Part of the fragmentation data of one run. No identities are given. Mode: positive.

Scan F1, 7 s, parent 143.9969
peak 122.019 I=326
peak 121.966 I=105
peak 120.981 I=62
peak 120.024 I=194
peak 102.970 I=170
peak 102.948 I=59
peak 97.008 I=81
peak 84.960 I=999

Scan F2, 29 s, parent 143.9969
peak 122.019 I=324
peak 121.966 I=87
peak 120.981 I=54
peak 120.024 I=261
peak 102.970 I=181
peak 97.008 I=98
peak 84.960 I=999

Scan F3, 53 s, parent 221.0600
peak 221.059 I=999
peak 186.090 I=739
peak 185.082 I=161
peak 178.124 I=77
peak 149.006 I=75
peak 146.854 I=85
peak 90.977 I=118
peak 72.107 I=71
peak 67.037 I=69

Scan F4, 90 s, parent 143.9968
peak 122.019 I=433
peak 121.966 I=112
peak 120.981 I=56
peak 120.024 I=303
peak 102.970 I=199
peak 97.007 I=97
peak 84.960 I=999

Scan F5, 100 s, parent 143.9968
peak 122.019 I=411
peak 121.966 I=108
peak 120.981 I=44
peak 120.024 I=273
peak 102.970 I=184
peak 97.008 I=94
peak 84.960 I=999

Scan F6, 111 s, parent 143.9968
peak 122.019 I=526
peak 121.966 I=122
peak 120.981 I=47
peak 120.024 I=278
peak 102.970 I=201
peak 97.008 I=88
peak 84.960 I=999

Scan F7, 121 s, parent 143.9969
peak 122.019 I=525
peak 121.966 I=167
peak 120.981 I=57
peak 120.024 I=360
peak 102.970 I=176
peak 102.014 I=40
peak 97.008 I=132
peak 84.960 I=999

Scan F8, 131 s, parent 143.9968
peak 122.019 I=542
peak 121.966 I=221
peak 120.981 I=51
peak 120.024 I=416
peak 102.970 I=204
peak 97.008 I=132
peak 84.960 I=999
peak 78.997 I=36
peak 62.929 I=49

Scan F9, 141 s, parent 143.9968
peak 122.019 I=659
peak 121.966 I=260
peak 120.981 I=53
peak 120.024 I=503
peak 103.956 I=40
peak 102.970 I=194
peak 102.013 I=42
peak 97.008 I=176
peak 84.960 I=999
peak 78.997 I=57
peak 62.930 I=50

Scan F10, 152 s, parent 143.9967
peak 122.019 I=768
peak 121.966 I=342
peak 120.981 I=60
peak 120.024 I=510
peak 104.009 I=45
peak 102.970 I=155
peak 102.013 I=52
peak 97.008 I=200
peak 84.960 I=999
peak 78.997 I=62

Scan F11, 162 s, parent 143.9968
peak 122.019 I=795
peak 121.966 I=432
peak 120.981 I=65
peak 120.024 I=696
peak 103.956 I=49
peak 102.970 I=174
peak 102.013 I=60
peak 97.008 I=212
peak 84.960 I=999
peak 62.929 I=92

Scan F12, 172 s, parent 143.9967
peak 122.019 I=788
peak 121.966 I=380
peak 120.981 I=54
peak 120.024 I=555
peak 103.956 I=58
peak 102.970 I=185
peak 102.013 I=54
peak 97.008 I=251
peak 84.960 I=999
peak 62.929 I=65
peak 60.958 I=55

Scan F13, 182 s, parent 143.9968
peak 122.019 I=940
peak 121.966 I=568
peak 120.024 I=670
peak 103.955 I=54
peak 102.970 I=111
peak 102.013 I=61
peak 97.007 I=231
peak 84.960 I=999
peak 79.018 I=57
peak 62.929 I=104

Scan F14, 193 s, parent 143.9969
peak 122.019 I=999
peak 121.966 I=662
peak 120.981 I=66
peak 120.024 I=615
peak 103.956 I=69
peak 102.970 I=181
peak 102.013 I=34
peak 97.008 I=174
peak 84.960 I=972
peak 62.930 I=112

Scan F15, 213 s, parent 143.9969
peak 122.019 I=999
peak 121.966 I=653
peak 120.024 I=555
peak 103.956 I=85
peak 102.970 I=148
peak 102.013 I=72
peak 97.008 I=201
peak 88.023 I=80
peak 84.960 I=880
peak 79.018 I=111
peak 62.930 I=124
peak 60.958 I=79

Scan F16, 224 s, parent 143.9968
peak 122.019 I=999
peak 121.966 I=752
peak 120.024 I=593
peak 103.956 I=102
peak 102.970 I=139
peak 97.008 I=225
peak 88.023 I=101
peak 84.960 I=796
peak 79.018 I=176
peak 78.997 I=62
peak 62.929 I=149
peak 60.958 I=61

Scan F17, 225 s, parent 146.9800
peak 146.981 I=35
peak 124.015 I=164
peak 123.964 I=999
peak 122.970 I=30
peak 121.966 I=33
peak 105.954 I=130
peak 64.928 I=213

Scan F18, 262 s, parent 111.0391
peak 88.952 I=247
peak 83.061 I=224
peak 70.942 I=999
peak 70.065 I=247

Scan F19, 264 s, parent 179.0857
peak 179.085 I=999
peak 134.012 I=114
peak 133.065 I=41
peak 119.049 I=49
peak 116.002 I=277
peak 97.991 I=373
peak 58.066 I=34
peak 56.965 I=809

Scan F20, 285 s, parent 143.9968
peak 122.019 I=731
peak 121.966 I=999
peak 120.024 I=253
peak 103.956 I=101
peak 102.970 I=60
peak 97.008 I=110
peak 88.023 I=146
peak 84.960 I=470
peak 79.018 I=253
peak 70.013 I=46
peak 62.929 I=152
peak 60.958 I=57

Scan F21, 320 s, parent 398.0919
peak 398.091 I=999
peak 370.061 I=144
peak 360.078 I=45
peak 346.095 I=76
peak 334.095 I=165
peak 328.088 I=70
peak 317.090 I=34
peak 316.085 I=634
peak 298.075 I=170
peak 276.090 I=201
peak 263.018 I=20
peak 258.079 I=88
peak 190.931 I=21
peak 178.046 I=23
peak 160.132 I=22

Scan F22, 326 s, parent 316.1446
peak 288.114 I=208
peak 287.111 I=354
peak 286.108 I=46
peak 270.102 I=437
peak 269.100 I=999
peak 268.097 I=145

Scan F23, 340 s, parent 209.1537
peak 209.154 I=999
peak 167.071 I=45
peak 149.060 I=164
peak 143.996 I=73
peak 117.960 I=73
peak 102.971 I=50
peak 89.079 I=41
peak 84.960 I=756
peak 65.057 I=41
peak 56.003 I=38

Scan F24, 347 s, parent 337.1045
peak 337.104 I=999
peak 168.201 I=7
peak 150.924 I=7

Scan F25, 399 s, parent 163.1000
peak 163.098 I=999
peak 131.974 I=92
peak 118.035 I=60
peak 113.964 I=375
peak 105.034 I=448
peak 100.024 I=258
peak 95.060 I=33
peak 90.948 I=44
peak 82.014 I=39
peak 74.881 I=37
peak 72.937 I=96

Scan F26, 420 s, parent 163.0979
peak 163.097 I=999
peak 140.972 I=127
peak 140.029 I=41
peak 131.974 I=202
peak 123.079 I=44
peak 121.076 I=46
peak 118.035 I=50
peak 113.964 I=535
peak 110.027 I=36
peak 105.034 I=263
peak 100.024 I=241
peak 90.948 I=55
peak 72.937 I=127

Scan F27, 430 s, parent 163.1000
peak 163.098 I=999
peak 140.973 I=47
peak 131.974 I=147
peak 122.071 I=50
peak 113.964 I=524
peak 105.034 I=59
peak 100.024 I=182
peak 90.948 I=47
peak 72.937 I=125

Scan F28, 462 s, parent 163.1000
peak 163.098 I=999
peak 136.087 I=31
peak 131.975 I=150
peak 123.080 I=31
peak 122.072 I=60
peak 118.885 I=24
peak 113.964 I=442
peak 105.034 I=44
peak 100.025 I=111
peak 90.948 I=26
peak 82.014 I=26
peak 72.938 I=152
peak 71.930 I=30
peak 71.033 I=20
peak 60.027 I=23

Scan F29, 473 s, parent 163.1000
peak 163.098 I=999
peak 140.972 I=31
peak 136.087 I=36
peak 131.974 I=198
peak 123.079 I=90
peak 122.072 I=85
peak 118.036 I=26
peak 113.964 I=451
peak 105.034 I=85
peak 103.039 I=20
peak 102.936 I=20
peak 100.025 I=28
peak 90.948 I=42
peak 72.938 I=118
peak 62.918 I=18

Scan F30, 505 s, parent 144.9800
peak 144.982 I=46
peak 121.966 I=999
peak 103.955 I=117
peak 62.929 I=192

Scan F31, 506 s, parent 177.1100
peak 153.938 I=235
peak 136.087 I=877
peak 119.050 I=999
peak 113.100 I=213
peak 88.021 I=296
peak 65.016 I=180
peak 53.926 I=154

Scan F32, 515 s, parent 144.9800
peak 144.982 I=42
peak 121.966 I=999
peak 103.956 I=126
peak 62.929 I=201

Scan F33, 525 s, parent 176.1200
peak 176.118 I=999
peak 159.067 I=59
peak 153.937 I=72
peak 136.100 I=71
peak 135.092 I=66
peak 135.044 I=69
peak 134.071 I=63
peak 133.076 I=47
peak 94.065 I=41
peak 85.066 I=40

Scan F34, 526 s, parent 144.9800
peak 144.982 I=49
peak 121.966 I=999
peak 103.956 I=132
peak 62.929 I=188

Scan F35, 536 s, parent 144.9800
peak 144.982 I=44
peak 121.966 I=999
peak 103.955 I=100
peak 62.929 I=185

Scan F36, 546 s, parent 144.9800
peak 144.982 I=53
peak 121.966 I=999
peak 103.955 I=140
peak 62.929 I=183

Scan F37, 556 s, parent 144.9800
peak 144.982 I=43
peak 121.966 I=999
peak 103.956 I=108
peak 62.929 I=168

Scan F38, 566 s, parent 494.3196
peak 433.977 I=54
peak 422.236 I=72
peak 421.232 I=237
peak 388.711 I=57
peak 366.171 I=81
peak 365.168 I=999
peak 309.104 I=650
peak 253.042 I=752
peak 164.081 I=46
peak 161.025 I=58
peak 124.970 I=55
peak 114.076 I=56
peak 57.071 I=311

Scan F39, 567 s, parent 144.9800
peak 144.982 I=53
peak 121.966 I=999
peak 103.955 I=124
peak 62.929 I=195

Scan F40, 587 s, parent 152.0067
peak 142.104 I=42
peak 138.980 I=60
peak 127.868 I=38
peak 117.959 I=42
peak 115.964 I=209
peak 112.018 I=47
peak 111.020 I=87
peak 110.060 I=46
peak 101.850 I=35
peak 100.014 I=85
peak 98.007 I=62
peak 97.010 I=519
peak 95.085 I=63
peak 89.002 I=46
peak 88.004 I=999
peak 78.999 I=45
peak 70.958 I=36
peak 68.050 I=45

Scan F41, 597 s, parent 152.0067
peak 135.056 I=53
peak 133.975 I=109
peak 115.964 I=233
peak 111.020 I=222
peak 100.014 I=268
peak 98.007 I=75
peak 97.010 I=408
peak 89.021 I=41
peak 89.002 I=222
peak 88.004 I=999

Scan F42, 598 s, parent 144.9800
peak 144.982 I=37
peak 121.966 I=999
peak 103.956 I=119
peak 62.929 I=172

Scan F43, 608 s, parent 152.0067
peak 138.980 I=74
peak 133.975 I=125
peak 115.964 I=252
peak 111.020 I=65
peak 100.014 I=316
peak 98.007 I=68
peak 97.980 I=50
peak 97.010 I=408
peak 89.002 I=88
peak 88.004 I=999
peak 78.998 I=58
peak 68.050 I=66
peak 63.015 I=41
peak 60.942 I=51
peak 55.918 I=50
peak 50.965 I=41

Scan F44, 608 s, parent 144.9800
peak 144.983 I=47
peak 121.966 I=999
peak 103.956 I=128
peak 62.929 I=217

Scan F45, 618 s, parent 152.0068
peak 138.979 I=79
peak 133.975 I=85
peak 115.964 I=262
peak 111.020 I=288
peak 102.887 I=58
peak 100.014 I=271
peak 98.007 I=116
peak 97.010 I=719
peak 89.002 I=253
peak 88.004 I=999
peak 68.050 I=55

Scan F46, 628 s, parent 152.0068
peak 138.979 I=49
peak 135.057 I=42
peak 133.975 I=73
peak 116.972 I=53
peak 115.964 I=293
peak 111.055 I=43
peak 111.020 I=179
peak 109.015 I=52
peak 100.014 I=104
peak 98.008 I=59
peak 97.010 I=580
peak 89.002 I=104
peak 88.004 I=999
peak 68.050 I=47
peak 65.095 I=42
peak 63.989 I=37
peak 63.906 I=38

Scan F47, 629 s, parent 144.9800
peak 144.982 I=59
peak 121.966 I=999
peak 103.955 I=150
peak 62.929 I=182

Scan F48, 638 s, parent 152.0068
peak 146.954 I=56
peak 135.056 I=60
peak 133.974 I=100
peak 115.964 I=286
peak 111.020 I=94
peak 100.014 I=234
peak 98.008 I=121
peak 97.009 I=448
peak 89.002 I=93
peak 88.004 I=999
peak 78.999 I=70
peak 76.969 I=48
peak 68.050 I=81
peak 50.899 I=47

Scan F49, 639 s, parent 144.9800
peak 144.982 I=46
peak 121.966 I=999
peak 103.955 I=136
peak 62.929 I=185

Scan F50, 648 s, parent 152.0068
peak 133.975 I=139
peak 115.964 I=152
peak 112.018 I=89
peak 111.020 I=109
peak 100.014 I=296
peak 98.008 I=74
peak 97.010 I=772
peak 89.002 I=164
peak 88.004 I=999
peak 78.999 I=81
peak 77.970 I=59
peak 68.050 I=84

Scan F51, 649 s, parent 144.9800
peak 144.982 I=51
peak 121.966 I=999
peak 103.956 I=117
peak 62.930 I=178

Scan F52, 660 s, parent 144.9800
peak 144.983 I=37
peak 121.966 I=999
peak 103.956 I=118
peak 62.929 I=181

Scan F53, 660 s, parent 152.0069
peak 100.014 I=419
peak 97.010 I=232
peak 89.002 I=216
peak 88.004 I=999
peak 68.050 I=114

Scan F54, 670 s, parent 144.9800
peak 144.983 I=49
peak 121.966 I=999
peak 103.956 I=121
peak 62.929 I=193

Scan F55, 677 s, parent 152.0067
peak 139.971 I=80
peak 115.964 I=144
peak 111.020 I=131
peak 97.009 I=312
peak 89.002 I=178
peak 88.004 I=999

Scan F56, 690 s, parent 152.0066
peak 133.974 I=141
peak 131.168 I=68
peak 115.964 I=128
peak 111.020 I=104
peak 100.014 I=78
peak 97.010 I=281
peak 89.002 I=73
peak 88.004 I=999
peak 51.975 I=69

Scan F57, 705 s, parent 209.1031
peak 209.107 I=503
peak 192.113 I=277
peak 192.077 I=179
peak 191.080 I=82
peak 190.098 I=163
peak 168.076 I=757
peak 167.093 I=779
peak 167.081 I=216
peak 166.097 I=841
peak 151.087 I=84
peak 151.049 I=249
peak 150.103 I=587
peak 150.066 I=999
peak 149.108 I=177
peak 149.082 I=135
peak 149.071 I=774
peak 135.970 I=161
peak 126.066 I=141
peak 125.082 I=276
peak 125.071 I=149
peak 124.087 I=139
peak 117.960 I=515

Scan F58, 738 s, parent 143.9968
peak 122.019 I=817
peak 121.966 I=512
peak 120.981 I=56
peak 120.965 I=44
peak 120.024 I=534
peak 104.009 I=32
peak 103.955 I=74
peak 102.970 I=180
peak 102.948 I=32
peak 102.013 I=39
peak 97.008 I=178
peak 84.960 I=999
peak 78.997 I=52
peak 62.929 I=101

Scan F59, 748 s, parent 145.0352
peak 122.019 I=999
peak 121.966 I=302
peak 104.009 I=43
peak 103.956 I=38
peak 97.008 I=81
peak 84.960 I=178
peak 78.997 I=31
peak 62.930 I=56

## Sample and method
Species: Rattus
Acquired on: Q Exactive
Study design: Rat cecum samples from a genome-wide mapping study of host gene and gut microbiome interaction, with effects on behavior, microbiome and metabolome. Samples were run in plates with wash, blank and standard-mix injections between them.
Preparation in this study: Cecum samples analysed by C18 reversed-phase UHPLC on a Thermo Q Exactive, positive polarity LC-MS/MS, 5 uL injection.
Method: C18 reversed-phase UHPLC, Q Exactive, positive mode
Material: standard mix
Run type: standard
Dataset: SEED - Rat Cecum
Tags: SEED, CMI, rat, cecum
